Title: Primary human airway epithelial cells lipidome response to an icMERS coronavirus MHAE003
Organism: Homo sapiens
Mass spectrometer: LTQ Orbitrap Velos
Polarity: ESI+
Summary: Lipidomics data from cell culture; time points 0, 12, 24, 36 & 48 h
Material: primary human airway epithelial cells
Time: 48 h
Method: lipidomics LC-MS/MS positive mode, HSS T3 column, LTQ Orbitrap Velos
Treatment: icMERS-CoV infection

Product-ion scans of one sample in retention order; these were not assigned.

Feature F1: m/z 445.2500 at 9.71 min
277.237=67 323.344=50 341.138=43 344.408=34 371.255=91 382.289=62 385.365=85 386.337=43 387.414=95 388.453=41 389.457=88 398.439=40 399.447=107 400.480=173 401.480=63 409.467=67 412.489=36 413.335=104 426.395=226 427.400=522 428.371=136 429.224=999

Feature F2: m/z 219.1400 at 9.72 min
109.100=38 135.180=321 145.153=54 149.136=206 159.151=69 160.131=35 161.211=179 162.056=33 163.149=277 175.216=106 177.217=230 178.055=47 191.216=274 201.217=999 202.111=77

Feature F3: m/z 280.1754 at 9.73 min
89.080=334 145.098=999 145.890=39 151.032=227 195.197=46 207.198=254 209.171=32 224.205=47 234.283=183 263.275=631

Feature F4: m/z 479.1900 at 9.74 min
102.128=133 103.131=31 149.036=36 161.036=271 163.052=682 165.067=120 179.047=543 181.026=75 189.031=92 193.062=999 245.094=64 273.028=84 313.120=67 367.070=84 369.183=98 391.105=34 416.290=40 423.133=994 447.170=86 479.195=773

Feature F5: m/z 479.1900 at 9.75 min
367.257=45 391.377=47 416.415=45 423.248=999 423.864=56 434.433=150 447.329=156 460.412=50 461.403=119 462.396=51

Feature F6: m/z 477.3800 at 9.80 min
102.092=31 102.128=999 140.143=36 364.281=44 376.260=145 390.274=34 459.277=34

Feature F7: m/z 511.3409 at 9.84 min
353.289=31 379.434=46 381.338=34 395.442=40 399.403=142 410.329=504 411.332=126 412.359=999 413.492=39 423.386=51 435.463=81 437.513=37 448.327=49 451.464=135 453.422=305 454.333=31 465.105=58 466.457=152 475.469=44 479.401=71 493.458=456 494.509=46

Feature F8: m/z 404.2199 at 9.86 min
292.202=231 302.186=119 320.196=43 376.259=999 386.279=85

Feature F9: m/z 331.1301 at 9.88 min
175.099=534 175.864=58 181.157=56 209.196=90 227.179=89 231.187=363 247.301=47 273.318=45 275.307=999 285.349=59 289.310=31 313.376=350 314.341=55

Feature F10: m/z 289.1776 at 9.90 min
135.044=112 149.143=607 151.175=105 151.938=34 167.168=248 168.098=40 192.140=38 207.108=38 219.213=112 229.287=315 230.271=52 231.293=261 233.247=215 245.265=209 246.263=46 254.109=35 257.288=82 259.295=999 259.934=176 272.338=186

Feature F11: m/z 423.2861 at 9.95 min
96.127=332 169.208=237 310.359=44 321.339=54 350.310=999 363.363=38 365.374=35 376.393=45 377.393=268 378.405=265 387.425=31 391.331=45 405.387=217 406.374=40

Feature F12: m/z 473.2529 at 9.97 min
105.109=90 127.080=105 173.206=51 215.128=48 263.174=58 265.252=196 281.287=222 283.289=999 369.412=70 387.374=546 388.248=54 409.472=98 410.487=50 413.423=58 415.443=71 417.425=112 427.461=93 428.485=83 441.466=72 454.486=104 455.458=276 456.483=111

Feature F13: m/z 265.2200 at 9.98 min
105.061=44 109.120=38 111.150=42 119.079=47 123.141=148 127.160=96 147.166=71 149.153=201 153.183=89 177.198=47 181.154=108 189.229=94 233.210=51 247.270=999 248.025=125

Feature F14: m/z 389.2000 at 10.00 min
105.034=42 140.144=74 149.060=54 175.017=32 180.839=32 277.073=44 318.211=33 332.133=227 333.135=999 345.226=31 349.888=39 372.302=33 372.331=36

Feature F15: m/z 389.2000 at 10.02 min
222.230=32 331.392=158 332.360=704 333.292=999 333.920=149 371.453=88

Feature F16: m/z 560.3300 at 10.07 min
156.183=373 156.847=57 174.183=874 174.878=105 387.418=64 421.411=38 423.423=130 424.416=62 470.571=32 479.490=73 485.508=44 496.848=32 497.546=102 500.449=54 501.651=55 502.613=112 514.577=50 515.484=81 525.567=65 528.649=75 542.466=999 543.565=153

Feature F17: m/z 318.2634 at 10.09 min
97.098=72 101.101=36 123.073=50 150.168=38 155.074=69 163.182=50 205.229=48 214.214=49 216.215=97 217.237=67 218.204=63 234.296=51 245.238=46 246.239=60 260.283=75 262.281=99 276.297=59 283.335=64 300.292=999 301.244=373 303.376=37 309.677=35

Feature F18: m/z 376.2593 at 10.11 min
137.119=54 263.283=65 289.342=52 302.352=315 306.326=160 313.391=74 318.248=69 331.404=931 341.395=48 357.327=88 358.424=999 359.383=241

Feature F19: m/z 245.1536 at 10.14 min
107.086=43 108.991=97 135.133=210 138.132=31 157.128=57 159.177=40 171.180=218 176.098=52 187.235=568 189.217=638 190.014=56 201.223=297 203.147=711 203.936=36 209.259=61 217.144=716 218.142=84 227.278=999 228.223=131

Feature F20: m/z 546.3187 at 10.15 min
142.176=308 332.412=43 415.336=40 444.452=72 447.468=126 448.521=136 465.399=49 469.514=73 470.507=143 483.444=107 485.464=47 486.473=97 487.861=36 488.534=96 501.467=92 511.595=61 514.580=46 517.624=48 518.732=38 527.715=72 528.534=999 529.569=171

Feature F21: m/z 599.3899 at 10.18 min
166.194=33 184.183=536 216.202=392 298.339=999 302.243=172 385.359=211 459.377=59 467.468=213 499.458=624 554.499=40 581.613=30

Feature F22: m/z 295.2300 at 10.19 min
149.197=498 167.191=46 177.146=41 237.302=77 277.334=999 278.315=71

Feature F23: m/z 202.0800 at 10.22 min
62.069=106 129.069=88 142.170=999 143.034=163 146.105=125 156.917=328 166.921=129 168.127=62 175.227=274 177.192=167 198.135=172

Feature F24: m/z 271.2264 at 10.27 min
135.114=44 149.164=128 161.147=44 169.207=32 175.107=37 187.205=68 197.239=81 201.215=142 209.232=33 215.147=297 225.235=171 229.117=137 239.267=60 243.277=256 253.284=999 254.250=241

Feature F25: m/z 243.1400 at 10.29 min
105.053=63 121.122=31 185.226=42 201.259=149 215.249=999 216.057=113

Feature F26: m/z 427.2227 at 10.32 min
129.138=49 156.198=52 255.267=73 271.329=67 305.324=150 314.376=169 325.310=90 337.176=47 339.418=62 353.359=136 367.342=245 369.449=120 371.382=75 381.396=265 382.386=138 383.321=49 391.383=99 392.431=86 408.462=330 409.418=999 410.409=298 412.501=46

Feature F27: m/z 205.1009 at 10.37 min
107.147=87 135.157=674 136.132=57 145.157=31 148.082=33 149.158=999 149.837=72 152.169=45 159.104=66 161.155=130 162.055=124 163.980=103 169.110=38 201.203=42 202.981=51

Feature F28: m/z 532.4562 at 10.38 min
140.146=53 281.251=113 378.442=124 393.419=623 419.514=123 420.433=999 421.363=32 514.420=105 515.482=50

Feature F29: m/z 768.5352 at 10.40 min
302.329=63 467.546=999 468.156=61 485.559=52 585.625=671 670.677=35 707.730=60 750.800=64

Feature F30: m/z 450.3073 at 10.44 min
99.044=42 105.070=145 279.229=45 308.196=600 341.883=36 358.028=35 374.242=377 392.253=999 450.313=68

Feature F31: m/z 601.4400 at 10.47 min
138.171=347 153.156=50 210.220=999 210.840=115 392.370=31

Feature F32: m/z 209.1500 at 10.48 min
115.069=999 124.962=45 131.062=65 135.178=46 152.102=31 153.161=90 163.193=83 167.058=72 191.193=593

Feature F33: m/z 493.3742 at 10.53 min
102.134=774 353.435=48 381.385=163 382.366=65 392.358=702 393.366=999 394.381=114 395.474=55 409.279=171 449.338=37 475.499=33 476.438=112 477.433=71

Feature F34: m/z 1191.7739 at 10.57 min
276.159=271 547.487=669 564.192=167 586.069=208 589.907=171 651.370=171 688.549=229 729.602=183 780.521=250 805.347=704 821.569=186 822.682=369 946.878=233 1006.377=259 1019.774=488 1027.040=543 1036.569=728 1090.654=211 1091.997=895 1130.300=244 1156.736=999 1174.940=200

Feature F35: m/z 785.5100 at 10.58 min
374.436=100 375.411=128 392.432=478 393.380=999 394.453=659 399.395=292 409.364=177 410.427=78 579.221=79 592.492=98 673.918=82 708.563=82 723.550=98 725.729=98 727.714=129 753.615=114 754.595=168 755.333=226 766.691=102 767.775=387 768.697=232 777.674=253

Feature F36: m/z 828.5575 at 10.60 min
436.523=307 441.338=234 442.435=321 533.632=201 546.659=562 622.585=245 642.266=252 643.878=878 654.642=173 687.666=202 689.872=233 716.909=165 741.865=999 743.254=225 754.636=301 764.908=167 770.983=218 783.661=842 793.864=225 802.900=205 810.703=844 811.773=420

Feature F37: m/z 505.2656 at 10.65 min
119.121=47 313.284=30 351.278=59 393.425=999 418.467=39 429.502=59 445.479=41 447.548=101 449.467=31 469.651=35 473.446=43 487.501=174 488.558=52

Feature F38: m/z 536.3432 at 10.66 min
127.123=60 140.106=50 144.138=110 145.133=134 149.045=602 167.055=208 181.025=49 221.084=104 223.063=89 225.042=66 239.095=79 281.051=571 299.061=999 309.199=43 341.017=45 344.976=351 359.028=122 411.095=70 412.099=141 415.036=183 424.229=67 468.161=71

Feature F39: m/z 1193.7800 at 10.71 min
295.120=161 722.172=153 829.133=161 844.013=153 893.834=240 911.769=193 927.939=185 955.192=258 965.714=216 1006.702=283 1031.754=200 1053.630=257 1076.713=187 1106.568=249 1107.769=261 1121.707=390 1127.513=999 1136.509=151 1137.179=493 1141.934=711 1175.728=668 1191.807=184

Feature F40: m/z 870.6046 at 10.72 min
417.417=40 483.305=60 522.415=69 585.917=30 598.150=33 662.041=58 670.487=38 685.888=999 732.040=47 758.871=93 769.642=39 772.750=78 803.794=316 812.611=40 821.795=35 826.745=71 834.651=33 835.589=70 838.825=116 843.157=41 852.597=278 854.964=40

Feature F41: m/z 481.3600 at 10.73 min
392.391=293 393.421=999 394.424=521 463.523=46

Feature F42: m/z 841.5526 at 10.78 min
449.324=166 450.454=999 499.408=173 579.554=151 590.993=134 609.536=160 627.521=155 653.447=141 655.752=307 656.775=359 673.566=166 702.882=180 728.770=212 737.725=141 741.711=231 743.650=150 777.837=154 793.723=227 802.882=145 809.866=223 823.731=731 824.866=865

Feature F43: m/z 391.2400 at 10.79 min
222.123=32 289.178=123 306.181=621 307.184=999 391.242=289

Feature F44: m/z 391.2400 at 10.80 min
289.245=999 289.894=61 306.272=882 307.279=819 308.258=96 362.279=43 363.363=44 373.355=87

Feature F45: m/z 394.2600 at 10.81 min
308.197=153 309.200=521 310.203=999 374.243=36 375.246=44 376.249=611 394.260=316

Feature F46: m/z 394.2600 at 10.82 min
308.335=34 309.342=103 310.322=50 375.415=999 376.371=455 376.995=33

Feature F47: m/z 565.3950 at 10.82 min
156.160=119 174.192=291 392.380=999 393.038=54 547.513=616

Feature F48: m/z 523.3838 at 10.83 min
132.126=999 237.277=34 325.365=33 383.383=36 392.367=147 393.376=270 394.459=34 410.430=121 411.464=68 421.368=599 422.403=31 436.527=73 447.430=58 449.507=117 463.367=66 465.490=210 478.533=64 487.516=50 491.491=65 504.462=38 505.465=494 506.429=92

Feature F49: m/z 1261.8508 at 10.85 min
638.095=376 687.633=607 743.050=224 749.483=201 827.871=214 858.559=397 928.470=534 980.153=233 1101.492=224 1108.797=706 1154.392=234 1163.913=360 1173.274=213 1175.206=388 1198.643=845 1200.758=559 1204.609=490 1211.759=790 1212.995=487 1230.212=981 1240.559=737 1244.007=999

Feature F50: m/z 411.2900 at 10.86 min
179.212=45 181.203=46 233.266=143 271.316=51 279.281=64 283.322=45 289.339=58 295.345=77 298.307=55 309.377=59 310.337=42 323.357=75 348.324=44 351.398=210 353.355=120 355.329=96 365.367=121 366.376=66 367.371=77 369.341=41 393.396=999 394.360=299

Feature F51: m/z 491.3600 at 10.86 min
100.112=432 308.197=212 374.243=203 392.253=999

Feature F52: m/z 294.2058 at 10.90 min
97.102=69 106.909=55 119.939=48 121.100=74 123.117=48 139.114=52 140.142=130 149.059=145 210.894=45 221.116=64 222.055=48 224.138=69 266.249=77 276.192=92 276.230=171 277.216=135 279.970=52 294.210=999

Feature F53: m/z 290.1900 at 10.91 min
134.961=38 149.083=122 150.095=44 167.075=90 168.152=80 205.212=40 227.248=72 229.284=51 230.212=44 231.285=83 232.252=75 234.255=999 244.282=110 245.308=86 246.297=93 248.285=32 257.268=38 271.306=782 272.286=893 273.204=345

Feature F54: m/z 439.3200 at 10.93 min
123.116=54 140.143=116 148.883=31 149.059=102 221.043=34 248.983=31 308.197=152 309.199=531 310.202=793 310.352=36 317.259=34 327.077=73 374.019=35 374.245=65 375.245=147 376.249=659 383.141=134 393.259=149 394.260=999 403.768=34 404.869=43

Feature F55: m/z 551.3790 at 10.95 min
142.169=71 160.137=119 392.399=999 393.122=74 533.558=392

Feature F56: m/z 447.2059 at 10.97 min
136.052=30 165.031=79 241.062=31 297.125=58 353.187=428 391.143=227 447.205=999

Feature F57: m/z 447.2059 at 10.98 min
297.296=35 335.302=38 344.410=66 353.356=623 354.146=34 391.299=999 391.978=69 428.412=33 429.484=203 430.455=72 431.306=67

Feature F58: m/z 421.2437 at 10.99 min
140.143=34 149.059=41 291.194=189 375.252=82 376.259=999 393.085=30

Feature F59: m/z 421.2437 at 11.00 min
319.379=999 337.390=165 375.455=71 403.490=124 404.449=65

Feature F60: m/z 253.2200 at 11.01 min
111.144=43 123.076=31 125.157=60 137.127=45 139.136=39 140.180=51 151.172=57 161.161=32 169.221=45 178.227=33 183.198=32 193.232=53 195.185=94 196.225=198 197.218=180 211.158=50 217.250=278 221.215=39 235.260=999 236.186=172

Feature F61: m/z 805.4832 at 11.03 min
98.058=38 99.872=39 103.893=37 148.165=36 161.093=40 177.021=38 197.127=41 275.227=41 308.691=39 409.753=39 411.228=39 414.236=999 432.234=105 471.389=35 591.363=48 624.669=40

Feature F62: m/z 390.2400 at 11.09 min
223.210=40 306.377=999 307.320=160 362.433=61

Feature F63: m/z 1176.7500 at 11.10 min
298.177=183 415.366=428 485.533=237 587.304=404 703.647=412 790.551=192 820.676=219 843.688=375 915.789=212 988.802=558 1014.914=443 1037.052=296 1089.057=237 1090.015=813 1091.892=526 1110.323=467 1116.649=252 1132.319=288 1158.795=999 1159.817=195 1161.664=356 1166.146=194
